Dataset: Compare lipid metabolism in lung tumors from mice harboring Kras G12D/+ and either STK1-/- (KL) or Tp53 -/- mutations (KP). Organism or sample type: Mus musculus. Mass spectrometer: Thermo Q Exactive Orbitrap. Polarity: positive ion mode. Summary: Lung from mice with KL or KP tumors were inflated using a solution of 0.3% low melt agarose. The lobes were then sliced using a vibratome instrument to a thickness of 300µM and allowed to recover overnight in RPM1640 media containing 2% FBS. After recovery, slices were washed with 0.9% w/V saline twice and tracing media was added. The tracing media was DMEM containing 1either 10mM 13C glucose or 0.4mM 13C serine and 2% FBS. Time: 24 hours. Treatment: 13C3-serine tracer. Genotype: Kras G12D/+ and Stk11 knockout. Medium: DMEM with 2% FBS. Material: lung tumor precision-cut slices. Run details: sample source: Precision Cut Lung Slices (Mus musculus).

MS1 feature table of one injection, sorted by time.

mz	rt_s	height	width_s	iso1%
660.489	358	2.4e6	6	39
399.241	358	1.6e6	5	19
407.336	358	1.4e6	5	23
443.204	358	1.4e6	5	21
341.266	358	1.1e6	5	17
440.358	358	9.0e5	8	21
443.267	358	7.6e5	5	24
487.231	358	6.5e5	4	22
524.297	358	6.4e5	5	28
385.292	359	1.3e6	5	22
366.300	359	7.7e5	7	23
480.271	359	6.6e5	5	21
311.258	360	1.0e6	13	-
616.462	360	3.7e6	5	32
343.154	360	1.3e6	6	23
368.315	360	5.9e5	29	-
437.373	361	2.4e6	5	26
365.136	361	8.7e5	6	21
277.237	361	1.6e6	6	15
299.258	361	1.4e6	32	-
269.247	362	1.4e6	5	19
274.274	362	1.2e6	7	-
396.332	362	7.7e5	8	-
283.263	362	5.5e5	23	20
288.253	363	2.0e6	5	16
572.437	363	4.2e6	5	32
335.165	363	2.4e6	6	18
490.293	363	1.8e6	4	22
278.111	363	1.4e6	5	12
466.292	363	9.1e5	8	24
330.209	363	6.8e5	6	18
357.147	364	1.5e6	9	20
441.368	364	1.2e6	6	28
669.323	364	5.7e5	6	38
297.242	365	6.3e5	23	21
413.230	365	6.6e5	5	18
343.227	366	8.8e5	5	-
528.410	366	4.2e6	6	27
307.263	367	1.3e6	6	20
465.261	368	7.0e5	6	21
483.272	368	6.8e5	6	23
299.269	368	6.2e5	9	-
546.308	369	2.4e6	5	23
586.301	369	8.2e5	5	24
484.384	370	3.8e6	6	26
525.426	370	1.1e6	5	30
564.319	370	9.7e5	5	25
291.253	371	8.1e5	8	16
355.224	372	1.8e6	5	19
489.298	372	2.7e6	7	23
331.263	372	9.0e5	5	19
440.358	373	3.6e6	6	21
417.336	373	3.3e6	5	30
421.232	373	1.5e6	5	19
299.161	373	6.9e5	5	17
354.230	373	5.6e5	5	17
289.154	373	1.9e6	6	11
533.336	373	9.7e5	4	23
259.154	374	1.4e6	6	14
378.248	374	6.2e5	5	16
509.287	374	5.8e5	6	-
361.222	375	5.9e6	6	19
313.143	375	2.1e6	6	21
337.273	375	2.0e6	6	21
383.204	375	1.5e6	6	18
335.125	375	9.6e5	5	18
597.303	376	5.7e5	5	34
458.292	376	2.2e6	5	22
476.303	376	2.0e6	5	21
498.284	376	1.2e6	5	23
385.273	376	1.0e6	5	24
440.281	376	9.2e5	5	22
361.273	376	9.1e5	6	25
579.292	376	9.0e5	6	32
667.285	376	7.1e5	6	34
603.292	377	2.0e6	5	28
627.292	377	1.5e6	5	31
304.289	377	1.1e6	5	19
621.303	377	1.0e6	5	32
643.285	377	7.8e5	5	33
645.303	377	7.6e5	5	35
298.347	377	6.2e6	8	23
396.332	377	2.7e6	5	21
379.305	377	6.5e5	5	19
492.308	378	1.6e6	6	28
339.157	378	8.3e5	5	19
330.263	378	6.6e5	5	19
387.321	378	5.7e5	5	22
279.159	378	6.7e6	6	18
490.290	378	2.9e6	5	24
474.309	378	5.7e5	5	24
301.141	379	3.4e6	7	18
281.247	379	8.4e5	11	20
273.185	379	3.7e6	6	19
305.247	379	6.4e5	6	22
339.289	380	1.5e6	6	19
674.504	380	7.9e5	5	40
385.305	380	7.5e5	4	20
596.355	380	1.9e6	5	26
371.163	380	7.1e5	3	23
335.279	381	1.7e6	5	22
352.305	382	1.2e6	5	18
509.287	382	2.2e6	5	23
491.276	382	1.7e6	5	26
579.269	382	1.1e6	5	32
531.269	382	1.1e6	6	29
533.287	382	8.3e5	5	28
393.308	383	5.7e6	7	22
539.276	383	2.0e6	5	30
557.287	383	1.8e6	5	29
630.478	383	1.4e6	5	32
515.276	383	9.3e5	5	28
430.375	383	8.0e5	8	-
473.266	383	6.3e5	5	29
610.371	383	2.2e6	5	30
344.225	383	7.5e5	7	21
349.180	384	1.7e6	8	20
604.384	385	6.7e5	5	32
586.452	386	2.5e6	5	33
291.253	386	2.4e6	6	18
420.310	387	9.2e5	5	29
308.279	387	7.0e5	6	20
355.284	387	6.6e5	31	-
416.337	388	3.5e6	6	22
542.324	388	8.7e5	6	30
299.305	388	9.8e5	9	22
507.268	388	9.0e5	5	20
485.287	388	6.3e5	5	24
313.273	389	3.8e6	6	20
506.264	389	1.3e6	5	-
527.356	389	8.7e5	4	21
542.426	390	3.6e6	5	28
655.315	390	8.3e5	5	25
555.292	390	6.7e6	5	28
573.303	390	3.5e6	5	28
595.285	390	2.0e6	5	28
372.347	391	9.2e5	5	20
398.326	392	5.6e6	8	24
276.289	392	2.2e6	5	17
638.402	392	1.5e6	5	37
356.246	392	1.2e6	5	18
281.245	392	8.8e5	5	-
426.261	393	1.4e6	5	21
498.399	393	3.8e6	5	26
516.306	394	5.9e6	7	26
298.274	394	6.9e5	10	-
498.282	394	6.0e5	8	34
542.324	396	2.4e6	5	29
392.313	397	8.5e5	20	22
584.473	397	6.1e5	5	35
313.273	398	5.5e6	5	21
507.269	398	4.9e6	5	23
449.266	398	3.8e6	5	24
303.289	398	3.5e6	5	19
383.246	398	2.3e6	5	20
320.316	398	2.1e6	5	20
452.277	398	1.4e6	6	-
352.321	398	1.4e6	17	23
400.272	398	1.0e6	5	20
405.228	398	9.1e5	5	19
429.379	398	6.6e5	15	23
454.373	398	3.2e6	6	24
518.324	398	1.6e6	6	31
540.447	398	1.5e6	5	29
590.426	398	5.7e5	6	31
652.418	399	1.2e6	5	37
576.377	399	1.1e6	5	30
496.420	399	2.9e6	5	29
488.325	400	5.0e6	5	23
364.342	400	4.3e6	5	21
444.299	400	3.6e6	5	19
347.315	400	3.6e6	5	23
408.368	400	3.4e6	5	23
452.394	400	3.3e6	5	24
532.351	400	3.2e6	5	26
339.289	400	1.8e6	6	21
391.341	400	1.6e6	5	21
449.254	400	1.5e6	5	22
493.281	400	1.1e6	5	-
457.349	400	8.1e5	5	25
351.298	400	8.0e5	6	20
386.326	400	6.2e5	6	24
500.276	401	1.2e6	5	30
581.308	401	1.6e6	5	31
487.356	402	3.0e6	5	26
599.318	402	8.2e5	6	32
482.324	402	3.9e6	6	25
410.347	403	2.4e6	5	20
403.232	404	2.9e6	5	20
329.159	404	1.3e6	5	17
546.399	404	7.6e5	7	41
361.222	404	5.9e5	5	21
372.347	404	1.6e6	5	21
532.279	404	1.2e6	8	-
553.372	404	9.1e5	7	26
354.336	404	6.2e5	6	22
442.352	405	6.6e5	6	18
666.433	405	5.5e6	5	36
688.415	405	1.2e6	5	40
363.196	405	8.9e5	7	21
397.331	405	8.6e5	14	27
394.329	405	6.8e5	6	28
370.331	406	1.9e6	21	20
385.178	406	6.8e5	8	-
524.298	406	7.6e5	9	35
452.277	407	4.6e6	6	23
445.308	407	8.8e5	5	23
502.373	407	8.8e5	7	25
474.259	407	6.3e5	6	-
349.294	407	1.2e6	5	21
366.321	407	1.1e6	5	19
511.303	409	2.5e6	5	28
493.293	409	2.5e6	5	-
533.284	409	1.5e6	5	24
475.282	409	9.3e5	5	24
622.407	410	8.3e5	10	30
424.342	410	3.2e6	6	29
559.324	410	2.7e6	5	28
313.321	410	2.7e6	13	18
542.322	411	4.1e6	5	28
332.321	411	1.2e6	7	21
590.321	412	2.1e6	5	32
600.468	412	6.0e5	5	37
454.329	412	4.5e6	6	24
566.321	412	3.5e6	5	31
452.313	412	5.6e5	6	29
574.339	413	3.4e6	5	27
448.342	413	1.8e6	6	33
592.350	413	1.7e6	5	28
398.326	413	8.6e5	8	20
476.311	413	6.0e5	5	24
509.337	413	3.1e6	5	23
504.306	413	2.0e6	5	29
305.268	413	1.7e6	6	19
614.332	413	1.1e6	5	28
387.130	413	7.6e5	6	20
486.349	413	7.2e5	5	-
458.347	413	5.8e5	7	29
322.295	414	6.2e5	5	18
284.294	414	5.9e5	10	21
556.441	415	8.2e5	5	35
478.293	416	3.3e6	5	26
517.329	417	3.0e6	9	26
508.339	417	5.8e5	7	-
526.292	417	6.7e6	5	33
548.274	417	1.1e6	5	28
382.262	417	7.4e5	5	19
524.274	418	2.1e6	5	25
348.274	418	1.3e6	6	19
467.290	418	8.0e5	4	22
412.282	418	6.5e5	5	18
361.273	418	5.6e5	5	27
445.308	418	5.7e6	5	22
311.294	418	2.4e6	6	24
410.266	418	1.5e6	6	21
326.378	420	6.0e6	9	22
512.415	420	1.2e6	5	26
261.242	420	1.1e6	5	16
504.334	421	4.1e6	5	23
332.320	421	1.6e6	5	25
526.315	421	1.5e6	5	24
468.313	421	1.2e6	5	27
471.379	421	9.2e5	5	25
590.321	421	6.9e6	6	31
486.323	421	3.9e6	5	24
558.295	422	8.5e5	6	29
603.387	422	6.4e5	5	30
579.387	422	6.0e5	6	32
582.295	422	6.7e5	6	39
443.326	423	7.1e5	5	31
648.423	423	6.4e5	10	30
468.389	425	1.8e6	6	21
350.305	425	1.1e6	9	29
390.297	425	1.0e6	6	20
368.315	425	4.1e6	8	22
650.402	425	1.8e6	6	46
636.386	425	1.2e6	6	30
341.304	425	8.4e5	5	-
356.315	425	6.1e5	5	24
427.364	425	5.7e5	6	21
548.274	426	1.9e6	7	30
500.274	426	5.7e5	6	23
570.355	426	1.1e6	6	42
478.292	427	6.6e6	6	26
524.274	427	2.8e6	8	28
480.344	427	8.1e5	6	29
422.323	427	1.2e6	7	26
405.263	427	7.0e5	6	21
534.295	428	2.3e6	8	29
555.387	428	1.7e6	7	26
478.329	428	1.1e6	5	20
508.339	429	1.3e6	8	-
424.363	430	2.2e6	6	24
307.333	431	3.1e6	10	-
289.323	431	2.4e6	10	20
546.355	432	1.1e6	5	36
528.308	432	7.5e5	5	36
282.279	433	4.4e6	8	25
308.337	433	6.0e5	9	-
300.289	433	4.5e6	8	26
313.273	434	1.6e6	6	23
402.357	434	1.0e6	7	21
676.417	434	1.5e6	6	36
476.274	434	1.5e6	5	25
634.369	434	1.4e6	5	28
580.360	435	7.0e6	5	30
351.229	435	6.7e6	4	23
648.384	435	1.8e6	5	35
329.247	435	1.3e6	5	28
258.279	435	7.9e5	7	-
373.211	435	6.0e5	4	24
421.339	436	1.7e6	4	20
381.335	436	8.9e5	7	28
296.294	436	6.8e5	5	21
380.336	436	1.5e6	5	-
363.310	436	1.3e6	5	21
336.326	436	1.1e6	9	-
592.337	436	6.1e5	4	30
570.355	437	3.4e6	4	31
623.316	437	1.8e6	3	29
341.305	437	1.2e6	6	23
285.242	437	1.0e6	11	-
583.323	437	7.0e6	4	29
601.334	437	3.6e6	4	27
372.347	437	6.2e5	8	26
608.391	438	1.3e6	6	30
538.314	438	6.0e5	6	-
284.331	439	6.6e5	18	30
594.307	439	6.8e5	6	31
515.313	440	1.6e6	7	51
552.328	441	7.5e5	7	-
600.324	441	6.0e5	10	-
404.315	441	2.2e6	5	29
478.329	441	1.9e6	4	37
534.295	443	3.6e6	12	-
526.313	443	1.8e6	11	38
528.307	443	2.0e6	5	32
546.355	443	1.9e6	7	-
319.284	443	1.7e6	6	19
370.331	443	1.0e6	6	22
322.274	443	7.5e5	6	-
529.323	443	7.3e5	9	-
426.357	444	6.9e6	7	30
315.174	444	2.2e6	5	22
520.327	445	2.0e6	11	-
535.299	445	1.0e6	13	-
336.310	445	7.2e5	6	-
690.433	445	6.3e5	13	-
336.326	445	2.7e6	7	25
513.318	446	1.7e6	5	27
444.368	446	1.0e6	7	30
341.305	446	8.6e5	6	-
555.387	446	2.3e6	7	23
495.310	446	1.0e6	6	-
492.325	446	8.0e5	5	34
285.242	447	4.7e6	5	18
303.253	447	3.1e6	5	17
475.297	447	2.0e6	5	27
436.282	447	1.4e6	6	25
313.273	447	1.1e6	7	19
620.392	447	9.8e5	7	37
622.407	447	5.2e6	10	33
476.274	447	4.7e6	7	22
309.349	447	2.8e6	13	19
304.312	447	2.5e6	11	-
302.305	447	2.2e6	12	-
325.235	447	2.2e6	5	17
622.371	447	7.8e5	7	29
510.355	448	7.4e5	6	-
303.308	448	1.4e6	13	-
504.308	448	7.4e5	7	38
674.483	448	6.9e5	5	46
480.308	449	2.8e6	5	26
326.305	449	6.2e5	5	16
409.331	449	2.8e6	5	27
570.355	449	6.7e5	5	31
371.326	450	8.9e5	37	-
275.258	451	1.5e6	6	16
360.362	451	1.6e6	13	-
636.387	452	1.0e6	10	33
636.423	453	2.3e6	11	35
374.302	454	2.4e6	6	22
411.369	454	1.6e6	6	23
462.297	454	7.5e5	5	22
632.391	454	7.0e5	6	35
286.310	454	5.3e6	8	19
335.294	454	6.7e5	6	27
572.370	455	1.1e6	5	28
430.331	455	5.9e5	5	31
340.321	455	2.8e6	5	22
560.311	455	8.4e5	5	30
327.253	455	7.7e5	6	18
515.387	456	5.0e6	6	27
638.439	456	1.6e6	5	41
414.357	456	6.9e5	6	28
435.346	457	6.6e5	5	30
417.336	457	1.9e6	6	29
646.407	457	1.4e6	7	37
660.422	457	7.5e5	7	34
399.325	458	9.4e5	6	28
